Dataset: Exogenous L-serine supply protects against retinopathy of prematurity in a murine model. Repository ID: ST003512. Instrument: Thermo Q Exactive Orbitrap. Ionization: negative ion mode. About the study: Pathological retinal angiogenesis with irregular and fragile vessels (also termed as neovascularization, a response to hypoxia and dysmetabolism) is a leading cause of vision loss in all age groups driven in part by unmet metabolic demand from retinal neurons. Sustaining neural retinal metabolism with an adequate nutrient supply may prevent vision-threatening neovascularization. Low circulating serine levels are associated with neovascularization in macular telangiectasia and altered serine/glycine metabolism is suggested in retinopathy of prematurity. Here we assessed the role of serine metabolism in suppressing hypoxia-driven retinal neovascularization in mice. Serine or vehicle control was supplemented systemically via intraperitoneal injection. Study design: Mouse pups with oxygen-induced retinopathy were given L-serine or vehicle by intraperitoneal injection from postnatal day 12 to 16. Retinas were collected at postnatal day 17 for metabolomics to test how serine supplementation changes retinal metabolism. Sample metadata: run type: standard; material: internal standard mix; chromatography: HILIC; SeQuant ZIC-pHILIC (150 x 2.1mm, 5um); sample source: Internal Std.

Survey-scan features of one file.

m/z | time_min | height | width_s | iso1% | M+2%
204.933 | 3.96 | 1.5e4 | 23 | - | -
341.205 | 3.96 | 1.3e4 | 16 | - | -
277.001 | 3.96 | 1.2e4 | 37 | - | -
279.701 | 3.96 | 1.1e4 | 86 | - | -
309.152 | 3.96 | 9.6e3 | 23 | - | -
107.055 | 3.98 | 3.6e4 | 20 | - | -
77.968 | 3.98 | 3.3e4 | 106 | - | -
88.499 | 3.98 | 1.8e4 | 29 | - | -
168.076 | 3.98 | 1.6e4 | 110 | - | -
92.020 | 3.98 | 1.6e4 | 19 | - | -
195.904 | 3.98 | 1.4e4 | 62 | - | -
174.085 | 3.98 | 1.3e4 | 9 | - | -
242.078 | 3.98 | 1.2e4 | 11 | - | -
462.364 | 3.98 | 1.2e4 | 9 | - | -
291.110 | 3.98 | 1.1e4 | 11 | - | -
139.069 | 3.98 | 7.5e3 | 14 | - | -
257.078 | 3.98 | 7.4e3 | 9 | - | -
209.057 | 4.00 | 1.4e4 | 6 | - | -
153.029 | 4.00 | 1.4e4 | 22 | - | -
271.094 | 4.00 | 1.3e4 | 11 | - | -
684.675 | 4.00 | 1.3e4 | 26 | - | -
217.091 | 4.00 | 1.2e4 | 60 | - | -
254.219 | 4.03 | 1.2e4 | 9 | - | -
93.000 | 4.05 | 1.7e4 | 20 | - | -
128.034 | 4.05 | 1.2e4 | 27 | - | -
221.029 | 4.05 | 1.1e4 | 15 | - | -
93.018 | 4.05 | 1.1e4 | 11 | - | -
93.019 | 4.07 | 9.5e3 | 23 | - | -
94.996 | 4.09 | 2.3e4 | 22 | - | -
185.057 | 4.09 | 1.7e4 | 62 | - | -
132.083 | 4.09 | 7.5e3 | 10 | - | -
313.174 | 4.12 | 9.5e3 | 8 | - | -
166.097 | 4.12 | 9.0e3 | 10 | - | -
269.247 | 4.14 | 3.2e4 | 67 | - | -
268.094 | 4.14 | 2.1e4 | 24 | - | -
130.930 | 4.14 | 2.0e4 | 25 | - | -
267.232 | 4.14 | 1.8e4 | 20 | - | -
208.061 | 4.14 | 1.7e4 | 41 | - | -
244.119 | 4.14 | 1.7e4 | 112 | - | -
296.125 | 4.14 | 1.4e4 | 54 | - | -
78.395 | 4.14 | 1.3e4 | 15 | - | -
188.064 | 4.14 | 1.3e4 | 46 | - | -
125.054 | 4.14 | 1.2e4 | 8 | - | -
245.078 | 4.14 | 1.2e4 | 27 | - | -
91.013 | 4.14 | 1.0e4 | 9 | - | -
153.077 | 4.14 | 1.0e4 | 17 | - | -
115.938 | 4.14 | 8.4e3 | 12 | - | -
201.096 | 4.14 | 8.3e3 | 11 | - | -
160.024 | 4.16 | 3.0e4 | 11 | - | -
84.785 | 4.16 | 2.4e4 | 34 | - | -
230.067 | 4.16 | 2.1e4 | 25 | - | -
96.044 | 4.16 | 2.0e4 | 44 | - | -
78.395 | 4.16 | 1.9e4 | 15 | - | -
183.010 | 4.16 | 1.8e4 | 18 | - | -
69.926 | 4.16 | 1.8e4 | 29 | - | -
311.294 | 4.16 | 1.8e4 | 54 | - | -
88.499 | 4.16 | 1.7e4 | 59 | - | -
178.097 | 4.16 | 1.5e4 | 43 | - | -
232.119 | 4.16 | 1.4e4 | 50 | - | -
121.003 | 4.16 | 1.4e4 | 84 | - | -
78.363 | 4.16 | 1.2e4 | 27 | - | -
337.183 | 4.16 | 1.1e4 | 16 | - | -
150.049 | 4.16 | 1.1e4 | 36 | - | -
187.238 | 4.16 | 1.0e4 | 56 | - | -
118.992 | 4.16 | 9.7e3 | 21 | - | -
102.008 | 4.16 | 8.3e3 | 16 | - | -
107.015 | 4.19 | 3.2e4 | 13 | - | -
94.963 | 4.21 | 1.8e4 | 12 | - | -
78.394 | 4.21 | 1.4e4 | 24 | - | -
122.023 | 4.21 | 9.7e3 | 13 | - | -
194.972 | 4.23 | 2.0e4 | 77 | - | -
281.114 | 4.23 | 1.5e4 | 30 | - | -
176.019 | 4.23 | 1.3e4 | 18 | - | -
132.031 | 4.23 | 1.2e4 | 18 | - | -
92.013 | 4.23 | 7.5e3 | 10 | - | -
163.111 | 4.25 | 1.6e4 | 28 | - | -
164.037 | 4.25 | 1.1e4 | 15 | - | -
91.012 | 4.25 | 9.0e3 | 31 | - | -
73.028 | 4.27 | 1.4e4 | 58 | - | -
575.318 | 4.27 | 1.4e4 | 9 | - | -
216.985 | 4.27 | 1.1e4 | 7 | - | -
629.328 | 4.27 | 9.1e3 | 7 | - | -
192.014 | 4.29 | 2.9e4 | 17 | - | -
165.040 | 4.29 | 2.1e4 | 44 | - | -
513.163 | 4.29 | 2.0e4 | 30 | - | -
123.038 | 4.29 | 1.7e4 | 95 | - | -
84.785 | 4.29 | 1.6e4 | 7 | - | -
111.038 | 4.29 | 1.4e4 | 61 | - | -
157.332 | 4.29 | 1.3e4 | 85 | - | -
276.099 | 4.29 | 1.3e4 | 10 | - | -
109.060 | 4.29 | 1.2e4 | 49 | - | -
217.991 | 4.29 | 1.2e4 | 12 | - | -
213.096 | 4.29 | 1.2e4 | 10 | - | -
143.081 | 4.29 | 1.2e4 | 21 | - | -
254.219 | 4.29 | 1.0e4 | 17 | - | -
171.101 | 4.29 | 9.0e3 | 10 | - | -
192.051 | 4.29 | 8.5e3 | 30 | - | -
84.027 | 4.32 | 3.1e4 | 58 | - | -
241.119 | 4.32 | 2.5e4 | 24 | - | -
253.119 | 4.32 | 1.9e4 | 77 | - | -
